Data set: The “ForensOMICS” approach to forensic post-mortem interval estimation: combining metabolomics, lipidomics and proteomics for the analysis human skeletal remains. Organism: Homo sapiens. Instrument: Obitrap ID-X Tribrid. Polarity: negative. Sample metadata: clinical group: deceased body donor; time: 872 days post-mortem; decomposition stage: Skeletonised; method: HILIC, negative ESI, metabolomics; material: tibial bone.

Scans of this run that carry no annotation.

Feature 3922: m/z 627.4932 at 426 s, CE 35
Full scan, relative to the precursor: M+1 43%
Mass | rel_int
581.5326 | 100
330.1159 | 50
112.9849 | 50
517.4797 | 47
187.9084 | 47
279.0528 | 46
118.0932 | 45
114.8908 | 44
603.1430 | 41
112.0419 | 40
95.0794 | 37

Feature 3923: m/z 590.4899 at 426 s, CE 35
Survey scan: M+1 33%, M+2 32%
Mass | rel_int
590.4899 | 100
342.3010 | 18
554.5131 | 12
427.8665 | 12
150.8412 | 11
500.8499 | 11
94.9102 | 10
304.2202 | 10
86.9710 | 10

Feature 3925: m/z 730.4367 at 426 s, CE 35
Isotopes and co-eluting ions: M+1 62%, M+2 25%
Mass | rel_int
685.4377 | 100
553.3408 | 60
463.2898 | 60
595.3880 | 48
462.2879 | 31
594.3843 | 11
375.2390 | 9
552.3390 | 8
604.0329 | 6
93.0570 | 6
442.0324 | 6
585.6592 | 6
293.2139 | 5
408.4456 | 5
513.0190 | 5
687.9076 | 5
379.0429 | 5
520.1365 | 5

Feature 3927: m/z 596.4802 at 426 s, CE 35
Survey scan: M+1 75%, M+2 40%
Mass | rel_int
247.1201 | 100
119.9141 | 89
119.0767 | 87
144.9889 | 82
174.1346 | 80
211.9689 | 80
242.2312 | 78
441.3608 | 77

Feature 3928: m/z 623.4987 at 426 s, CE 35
Mass | rel_int
367.2957 | 100
267.2538 | 47
526.6983 | 46
597.8179 | 45
347.2924 | 42
116.9855 | 41
276.8303 | 41
209.8415 | 41
181.8772 | 38
175.2017 | 34

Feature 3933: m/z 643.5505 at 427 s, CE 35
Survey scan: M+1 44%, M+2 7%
Mass | rel_int
597.3697 | 100
465.2708 | 63
507.3194 | 58
597.5272 | 27
505.3190 | 23
506.3199 | 22
610.7777 | 16
92.9009 | 14
286.0795 | 13
332.1907 | 13
360.3140 | 13
118.9940 | 11

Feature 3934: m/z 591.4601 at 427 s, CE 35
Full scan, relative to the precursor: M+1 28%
Mass | rel_int
545.4547 | 100
591.4537 | 79
450.6629 | 54
88.8780 | 48
112.9850 | 47
476.5351 | 46
439.9045 | 43
395.8643 | 41
191.0016 | 41
321.2348 | 41
106.0934 | 41
91.1286 | 40

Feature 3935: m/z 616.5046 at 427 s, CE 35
Mass | rel_int
480.2952 | 100
570.3448 | 65
375.2374 | 14
462.2844 | 10
554.3135 | 6
552.3345 | 4
480.3351 | 3
570.3959 | 3
570.2916 | 2
570.5087 | 2

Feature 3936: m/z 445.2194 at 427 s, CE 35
Mass | rel_int
112.9850 | 100
68.9952 | 36
104.9532 | 7
246.1636 | 5
434.4669 | 4
410.1167 | 4

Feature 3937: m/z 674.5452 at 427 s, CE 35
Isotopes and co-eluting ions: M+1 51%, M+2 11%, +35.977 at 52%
Mass | rel_int
180.0770 | 100
674.5437 | 67
222.0872 | 61
448.3165 | 59
138.0666 | 53
578.5396 | 10
256.1576 | 9
238.1733 | 8
330.2322 | 8
299.7934 | 8

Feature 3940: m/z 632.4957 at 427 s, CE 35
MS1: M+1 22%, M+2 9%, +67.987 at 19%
Mass | rel_int
632.4980 | 100
586.4879 | 62
350.3556 | 7
550.9959 | 7
252.9706 | 7
467.3516 | 7
400.1389 | 7
439.6772 | 6
586.5364 | 6
397.2540 | 6

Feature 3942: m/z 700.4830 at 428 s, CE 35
Mass | rel_int
700.4870 | 100
522.3442 | 66
654.4440 | 60
112.9856 | 39
656.6053 | 36
154.0641 | 28
346.3763 | 28

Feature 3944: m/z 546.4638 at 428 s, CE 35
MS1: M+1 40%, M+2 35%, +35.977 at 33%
Mass | rel_int
500.3081 | 100
482.2943 | 69
546.4618 | 25
265.1784 | 18
256.9689 | 17
172.8049 | 17
219.1016 | 17
393.3226 | 16

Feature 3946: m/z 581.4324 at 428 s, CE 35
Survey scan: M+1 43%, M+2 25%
Mass | rel_int
581.4324 | 100
535.4897 | 14
427.2184 | 11
482.6644 | 11
84.0913 | 10
293.8769 | 10

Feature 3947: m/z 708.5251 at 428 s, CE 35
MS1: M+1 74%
Mass | rel_int
153.0228 | 100
614.7861 | 57
323.3764 | 56
200.8742 | 48
351.2593 | 48
382.9396 | 44
119.1444 | 43
265.2525 | 41
93.9270 | 40

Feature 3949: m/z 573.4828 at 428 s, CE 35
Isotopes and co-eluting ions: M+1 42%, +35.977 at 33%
Mass | rel_int
473.7453 | 100
481.2992 | 90
349.0477 | 89
237.8535 | 79
300.9027 | 76

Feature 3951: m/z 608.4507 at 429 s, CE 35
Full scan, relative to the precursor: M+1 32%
Mass | rel_int
295.2261 | 100
256.2988 | 68
230.9379 | 57
182.1506 | 56
458.9807 | 56
467.4704 | 55

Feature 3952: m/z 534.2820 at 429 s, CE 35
Mass | rel_int
72.0961 | 100
262.0383 | 100
348.1218 | 91
444.7294 | 91
132.1303 | 88
251.1181 | 86
114.1509 | 83
208.9754 | 82
178.2096 | 79

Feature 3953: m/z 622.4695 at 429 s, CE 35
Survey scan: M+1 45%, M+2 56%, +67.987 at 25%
Mass | rel_int
622.4701 | 100
566.8751 | 23
223.8736 | 19
312.9258 | 18
400.7285 | 18
390.2773 | 18
274.0346 | 18
138.0532 | 17
77.0981 | 15

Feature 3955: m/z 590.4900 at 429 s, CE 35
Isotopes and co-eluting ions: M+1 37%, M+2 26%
Mass | rel_int
590.4891 | 100
478.5761 | 14
80.9253 | 14
149.0844 | 14

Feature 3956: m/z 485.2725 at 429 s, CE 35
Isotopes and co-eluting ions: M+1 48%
Mass | rel_int
153.0220 | 100
485.2754 | 68
116.9280 | 55
366.0421 | 22
242.1276 | 20

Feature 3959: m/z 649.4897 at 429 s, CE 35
Mass | rel_int
393.3100 | 100
297.2861 | 68
291.3543 | 67
269.9820 | 66
456.3315 | 62
404.2661 | 62
102.9562 | 59
512.6654 | 59
86.9942 | 58
99.0885 | 58

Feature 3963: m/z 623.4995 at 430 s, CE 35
Mass | rel_int
577.4622 | 100
423.3094 | 59
327.3508 | 53

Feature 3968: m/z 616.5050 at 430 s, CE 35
Mass | rel_int
480.2952 | 100
570.3446 | 63
375.2374 | 15
462.2847 | 13
554.3135 | 5
552.3354 | 4
575.4957 | 3
442.7236 | 2
193.9563 | 2
534.2778 | 2
448.1434 | 2
96.0666 | 2

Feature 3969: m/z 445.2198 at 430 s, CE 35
Mass | rel_int
112.9850 | 100
68.9952 | 38
255.7901 | 5
122.0200 | 5
134.9266 | 5
177.1919 | 5

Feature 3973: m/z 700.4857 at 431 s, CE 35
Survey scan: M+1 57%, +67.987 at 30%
Mass | rel_int
112.9858 | 100
522.3455 | 29
654.4407 | 25
700.4869 | 23
480.2978 | 12
439.3700 | 11
108.1176 | 10

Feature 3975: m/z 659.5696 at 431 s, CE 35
Mass | rel_int
481.2975 | 100
112.9849 | 77
613.3939 | 76
480.2951 | 37
376.2394 | 9
463.2870 | 8
462.2838 | 7
375.2369 | 7
595.3832 | 5
332.9615 | 3
93.0807 | 3
253.7689 | 3
183.0118 | 3
255.2313 | 3
388.6884 | 2
649.6066 | 2
145.9746 | 2
129.0914 | 2

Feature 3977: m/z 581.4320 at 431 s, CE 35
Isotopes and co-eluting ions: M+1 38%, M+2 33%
Mass | rel_int
581.4323 | 100
535.2926 | 3
498.8363 | 2
559.4177 | 2
315.1480 | 2
86.8870 | 2
417.1623 | 2
116.8708 | 2

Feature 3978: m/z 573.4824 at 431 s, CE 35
Mass | rel_int
164.9264 | 100
136.0137 | 93
134.0349 | 90
276.1223 | 85
359.1853 | 81
435.2606 | 80
104.9089 | 78
97.0539 | 77

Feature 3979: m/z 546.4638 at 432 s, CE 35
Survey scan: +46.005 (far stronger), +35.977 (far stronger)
Mass | rel_int
500.3046 | 100
341.0053 | 57
439.2567 | 51
482.2993 | 49
83.0223 | 47
106.0197 | 45
107.8667 | 44

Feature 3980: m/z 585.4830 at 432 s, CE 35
Mass | rel_int
173.4054 | 100
567.4185 | 75
139.0064 | 25

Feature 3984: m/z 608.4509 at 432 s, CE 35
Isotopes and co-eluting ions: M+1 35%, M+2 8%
Mass | rel_int
562.5181 | 100
545.4929 | 47
295.2258 | 35
591.5268 | 24
562.2298 | 24
455.4237 | 23
183.1640 | 20
352.2265 | 19
472.1851 | 18
84.0085 | 18

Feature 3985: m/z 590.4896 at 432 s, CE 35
Mass | rel_int
590.4916 | 100
562.7139 | 47
554.7752 | 43
544.4166 | 40
259.0402 | 39
108.0724 | 39
145.1730 | 38

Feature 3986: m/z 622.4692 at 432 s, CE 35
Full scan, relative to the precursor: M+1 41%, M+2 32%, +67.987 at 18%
Mass | rel_int
622.4701 | 100
271.9244 | 15
173.0502 | 13
103.0502 | 13
275.8609 | 13

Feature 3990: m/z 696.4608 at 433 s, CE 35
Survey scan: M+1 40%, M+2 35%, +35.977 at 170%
Mass | rel_int
251.1999 | 100
480.2932 | 78
357.2660 | 67
604.1130 | 60
592.8809 | 57
125.9434 | 55
233.1436 | 52
183.2222 | 51
144.8369 | 51
382.1006 | 49
522.8729 | 48

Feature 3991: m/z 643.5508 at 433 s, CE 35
Mass | rel_int
96.9595 | 100
597.3683 | 84
465.2716 | 67
507.3197 | 54
120.8323 | 17
343.7137 | 16
402.1451 | 16
230.7491 | 16
364.7641 | 15
97.9939 | 14
84.1125 | 14
196.1987 | 13

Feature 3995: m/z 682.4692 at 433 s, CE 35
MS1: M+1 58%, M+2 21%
Mass | rel_int
158.9745 | 100
100.9329 | 92
115.9199 | 39
255.2314 | 20
495.4753 | 17
227.2001 | 14
112.9848 | 13
496.4786 | 9
497.4830 | 9
425.2230 | 7
626.2927 | 7
200.7970 | 6
652.1730 | 6
254.2288 | 6
171.9093 | 6
203.8039 | 6
436.1362 | 6
439.0834 | 6

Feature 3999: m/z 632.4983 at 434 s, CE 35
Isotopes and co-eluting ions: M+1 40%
Mass | rel_int
632.4988 | 100
586.4924 | 34
564.4672 | 16
496.4805 | 13
255.2319 | 10
483.4177 | 6
256.2353 | 5
331.2733 | 3
586.5372 | 3
228.2045 | 2
578.3369 | 2
258.3124 | 2
453.2540 | 2
311.6612 | 2
88.0886 | 2
372.3301 | 2
458.7436 | 2
420.3846 | 2

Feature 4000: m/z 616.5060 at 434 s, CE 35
Mass | rel_int
480.2952 | 100
570.3447 | 64
375.2372 | 18
462.2847 | 12
554.3145 | 4
447.2429 | 3
463.2712 | 3
94.9994 | 3
521.0874 | 2
310.8955 | 2

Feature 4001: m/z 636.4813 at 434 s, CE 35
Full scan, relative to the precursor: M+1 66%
Mass | rel_int
112.9850 | 100
445.0820 | 10
256.7777 | 9
119.9761 | 8
128.9308 | 8
402.0771 | 8
169.0913 | 8
78.9025 | 7
224.8615 | 7

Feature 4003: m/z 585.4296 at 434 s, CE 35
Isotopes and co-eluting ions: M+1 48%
Mass | rel_int
585.4291 | 100
139.0062 | 2
567.4191 | 2
549.4072 | 1
542.3859 | 1
518.0623 | 1

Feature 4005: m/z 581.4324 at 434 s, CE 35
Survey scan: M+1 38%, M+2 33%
Mass | rel_int
581.4312 | 100
535.4894 | 7
565.1921 | 3
190.1485 | 3
243.9628 | 2

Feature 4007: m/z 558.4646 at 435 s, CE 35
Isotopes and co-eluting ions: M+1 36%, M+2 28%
Mass | rel_int
558.4639 | 100
522.4946 | 41
110.1107 | 31
547.6798 | 30
102.1087 | 30
554.8061 | 30
115.9746 | 29
92.0815 | 24

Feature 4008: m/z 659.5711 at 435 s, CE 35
Mass | rel_int
481.2977 | 100
613.3943 | 88
112.9850 | 54
480.2957 | 32
376.2394 | 15
463.2861 | 13
375.2369 | 7
613.5692 | 4
462.2851 | 3
178.9164 | 3

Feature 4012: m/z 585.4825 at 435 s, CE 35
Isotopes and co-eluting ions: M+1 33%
Mass | rel_int
139.0062 | 100
567.4209 | 75
116.0442 | 48
75.0584 | 42
280.9892 | 41
180.9437 | 41

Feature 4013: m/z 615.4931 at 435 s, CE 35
Mass | rel_int
569.5322 | 100
343.3034 | 85
342.2999 | 66
357.3190 | 29
84.0450 | 28
356.3159 | 27
96.9595 | 26
310.2732 | 18
295.2824 | 15
311.2780 | 14
294.2794 | 13
240.2398 | 12
239.2367 | 11
227.2001 | 9
255.2330 | 8
253.2521 | 8
308.2949 | 8
254.2570 | 7

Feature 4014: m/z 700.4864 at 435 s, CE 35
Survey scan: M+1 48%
Mass | rel_int
564.4709 | 100
496.4827 | 87
522.3460 | 52
112.9857 | 52
255.2329 | 52
654.4449 | 41
256.2357 | 38
480.2981 | 25
161.1167 | 22
685.7886 | 19
95.1328 | 18
136.9415 | 17

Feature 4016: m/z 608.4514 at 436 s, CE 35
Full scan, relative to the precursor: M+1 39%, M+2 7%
Mass | rel_int
562.5181 | 100
338.1678 | 83
337.1645 | 78
223.1330 | 46
247.1331 | 39
295.2259 | 37
545.4913 | 37
84.0088 | 36
608.4567 | 26
556.8412 | 23
570.3442 | 21
425.9773 | 20
400.9416 | 19
478.1974 | 19
165.0851 | 19
158.1951 | 18
382.1821 | 18

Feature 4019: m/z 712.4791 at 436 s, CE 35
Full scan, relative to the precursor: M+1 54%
Mass | rel_int
100.9337 | 100
158.9757 | 98
115.9209 | 49
112.9856 | 10
143.1264 | 9
210.0567 | 8
171.8255 | 8
337.2471 | 8
282.3368 | 8
120.1436 | 8

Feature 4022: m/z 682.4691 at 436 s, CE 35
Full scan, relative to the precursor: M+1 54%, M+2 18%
Mass | rel_int
100.9330 | 100
158.9746 | 89
115.9200 | 45
112.9849 | 22
497.4850 | 9
495.4783 | 7
227.2007 | 4
255.2319 | 4
82.8758 | 3
277.9078 | 3
496.4801 | 3
121.0663 | 3
417.1723 | 3
193.8775 | 3
256.2367 | 3
145.9279 | 3
222.8188 | 3
231.9738 | 2

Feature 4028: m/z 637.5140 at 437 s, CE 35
Mass | rel_int
112.9850 | 100
552.4976 | 61
84.0085 | 38
381.3106 | 27
395.3257 | 19
553.4299 | 15
377.2377 | 14
341.9650 | 14
262.9046 | 13
94.0632 | 12
213.9848 | 12

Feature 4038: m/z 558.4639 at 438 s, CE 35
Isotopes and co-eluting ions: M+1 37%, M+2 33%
Mass | rel_int
558.4633 | 100
522.4955 | 46
527.7066 | 32
87.0003 | 31
329.9745 | 31
127.1465 | 31
145.0386 | 30

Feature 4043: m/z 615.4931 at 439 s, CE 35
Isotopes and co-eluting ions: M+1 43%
Mass | rel_int
569.5323 | 100
343.3030 | 72
342.2996 | 66
357.3191 | 44
356.3152 | 23
84.0449 | 23
294.2785 | 13
311.2781 | 11
295.2825 | 9
476.2641 | 7
559.9889 | 7
311.3204 | 7
168.8318 | 7
490.0794 | 7
601.6014 | 7
562.1282 | 6
130.8647 | 6

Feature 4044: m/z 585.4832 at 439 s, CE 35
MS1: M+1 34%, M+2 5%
Mass | rel_int
173.4045 | 100
139.0064 | 23
102.1459 | 10
188.3607 | 10
76.2220 | 10
144.7772 | 9
203.5917 | 8

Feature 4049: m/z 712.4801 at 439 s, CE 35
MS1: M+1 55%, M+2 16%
Mass | rel_int
158.9758 | 100
100.9337 | 89
115.9209 | 47
694.1204 | 6
486.8975 | 6
112.9861 | 5
115.0313 | 5
172.9776 | 5
227.9982 | 5

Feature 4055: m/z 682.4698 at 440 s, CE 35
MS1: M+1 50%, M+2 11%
Mass | rel_int
158.9745 | 100
100.9329 | 83
115.9199 | 57
112.9849 | 38
495.4734 | 14
626.0105 | 14
638.6888 | 13
533.5493 | 13
540.0037 | 13
219.1791 | 12
268.0807 | 12
429.3009 | 10
538.9833 | 10

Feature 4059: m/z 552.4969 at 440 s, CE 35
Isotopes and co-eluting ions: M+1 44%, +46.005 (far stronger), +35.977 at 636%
Mass | rel_int
552.4982 | 100
398.2163 | 9
524.1223 | 9
533.8461 | 9
316.7782 | 9
119.0167 | 8
157.9359 | 8
119.1406 | 7

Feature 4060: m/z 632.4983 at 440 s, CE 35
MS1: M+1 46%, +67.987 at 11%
Mass | rel_int
632.4991 | 100
586.4934 | 30
496.4806 | 15
564.4646 | 12
78.9183 | 10
298.9697 | 9
154.9896 | 9

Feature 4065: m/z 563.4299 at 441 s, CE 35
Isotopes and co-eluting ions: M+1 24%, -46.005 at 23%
Mass | rel_int
563.4298 | 100
255.2319 | 28
495.4768 | 24
227.2003 | 13
249.1487 | 7
555.6440 | 5
205.1456 | 5
149.9787 | 5
153.1328 | 5
123.0285 | 4
141.1246 | 4

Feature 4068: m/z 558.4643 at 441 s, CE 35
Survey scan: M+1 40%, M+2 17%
Mass | rel_int
558.4604 | 100
83.9681 | 45
156.9887 | 40
85.9847 | 39
88.0389 | 37
296.3586 | 34
167.1017 | 33

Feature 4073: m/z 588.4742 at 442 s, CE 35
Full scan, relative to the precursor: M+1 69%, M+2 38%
Mass | rel_int
545.4548 | 100
553.4982 | 39
573.5292 | 35
425.9321 | 32
545.4978 | 30
487.8213 | 29
413.5077 | 29
78.0479 | 29
98.9535 | 28
177.0678 | 26
421.9384 | 26
252.9975 | 25
318.2323 | 25
213.9194 | 25

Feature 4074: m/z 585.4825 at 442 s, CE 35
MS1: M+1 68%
Mass | rel_int
139.0061 | 100
369.7114 | 61
97.0322 | 61
253.2269 | 52
90.8872 | 51

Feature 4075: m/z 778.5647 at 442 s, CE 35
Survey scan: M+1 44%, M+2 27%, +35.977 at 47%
Mass | rel_int
255.2314 | 100
718.5371 | 77
430.3053 | 43
642.5190 | 29
388.2951 | 26
778.5681 | 13
138.0664 | 13
521.4907 | 13
180.0766 | 9
742.5952 | 6
230.9409 | 6
733.4925 | 6
522.8236 | 6
477.5346 | 5
256.1061 | 5
426.8904 | 5
260.2131 | 5
168.0418 | 5

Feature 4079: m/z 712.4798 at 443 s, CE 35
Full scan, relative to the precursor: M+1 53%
Mass | rel_int
158.9757 | 100
100.9337 | 85
115.9206 | 31
124.9550 | 17

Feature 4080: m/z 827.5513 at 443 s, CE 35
Mass | rel_int
515.3316 | 100
255.2309 | 34
641.4489 | 33
795.6345 | 32
516.5075 | 31
266.7995 | 26
175.0953 | 25
259.9924 | 23
162.8981 | 22
222.7437 | 21
114.1099 | 17
99.0620 | 15
111.0155 | 15
107.1299 | 13

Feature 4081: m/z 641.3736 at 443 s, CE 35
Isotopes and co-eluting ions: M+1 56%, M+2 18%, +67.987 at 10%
Mass | rel_int
465.2721 | 100
507.3196 | 70
597.3711 | 63
464.2722 | 40
100.0828 | 27
304.2350 | 25
437.5132 | 25
473.6642 | 24

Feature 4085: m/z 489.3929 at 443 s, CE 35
Mass | rel_int
489.3934 | 100
112.9849 | 50
148.9557 | 33
446.0766 | 32
283.0948 | 32
199.1906 | 30
68.9952 | 29

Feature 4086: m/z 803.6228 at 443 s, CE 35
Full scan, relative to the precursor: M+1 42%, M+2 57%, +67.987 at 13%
Mass | rel_int
757.6147 | 100
295.2625 | 41
296.2654 | 32
645.7352 | 31
742.1848 | 29
719.6619 | 28
570.0765 | 27
268.1801 | 22
139.9667 | 18
107.9160 | 16
98.0440 | 15

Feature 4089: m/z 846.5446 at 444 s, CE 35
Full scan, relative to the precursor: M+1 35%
Mass | rel_int
158.9741 | 100
255.2317 | 96
761.6196 | 92
394.8733 | 92
568.7689 | 86
470.7775 | 83
354.8853 | 82
635.7084 | 81
712.8516 | 79
640.5545 | 77
302.7408 | 73
112.9849 | 71
139.9755 | 69
151.1816 | 69
174.8695 | 62
138.8832 | 58
148.0646 | 57
119.1188 | 49

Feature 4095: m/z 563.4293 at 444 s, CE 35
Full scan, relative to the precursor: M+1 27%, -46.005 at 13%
Mass | rel_int
563.4301 | 100
293.1389 | 6
158.9742 | 6
249.1484 | 6
208.7909 | 5
102.9783 | 4
100.9329 | 4
495.4784 | 4
164.0826 | 4
173.0897 | 4
350.2294 | 4
149.9734 | 4
264.8748 | 4
73.0205 | 3
145.9517 | 3

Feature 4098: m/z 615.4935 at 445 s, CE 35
Mass | rel_int
569.5328 | 100
343.3032 | 81
342.2999 | 73
84.0448 | 27
281.2473 | 22
547.5082 | 17
615.4950 | 14
311.2780 | 13
357.3190 | 13
294.2789 | 12
310.2737 | 12
239.2371 | 11
295.2822 | 10
356.3144 | 10
240.2405 | 7
100.0401 | 5
180.8253 | 5
120.1363 | 5

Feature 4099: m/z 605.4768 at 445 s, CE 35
Mass | rel_int
100.9330 | 100
158.9747 | 92
115.9202 | 56
531.2151 | 25
269.8029 | 23
267.0659 | 23
539.8365 | 23
533.9197 | 22

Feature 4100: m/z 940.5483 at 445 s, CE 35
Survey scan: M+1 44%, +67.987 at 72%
Mass | rel_int
112.9849 | 100
869.7731 | 56
270.3400 | 56
553.7077 | 53
528.5956 | 51
233.9361 | 46
97.1321 | 29
98.0882 | 21

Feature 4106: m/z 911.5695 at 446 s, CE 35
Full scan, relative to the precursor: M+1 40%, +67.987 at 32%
Mass | rel_int
112.9849 | 100
715.5759 | 76
294.1631 | 43
147.9560 | 30
143.8326 | 26
118.0806 | 22
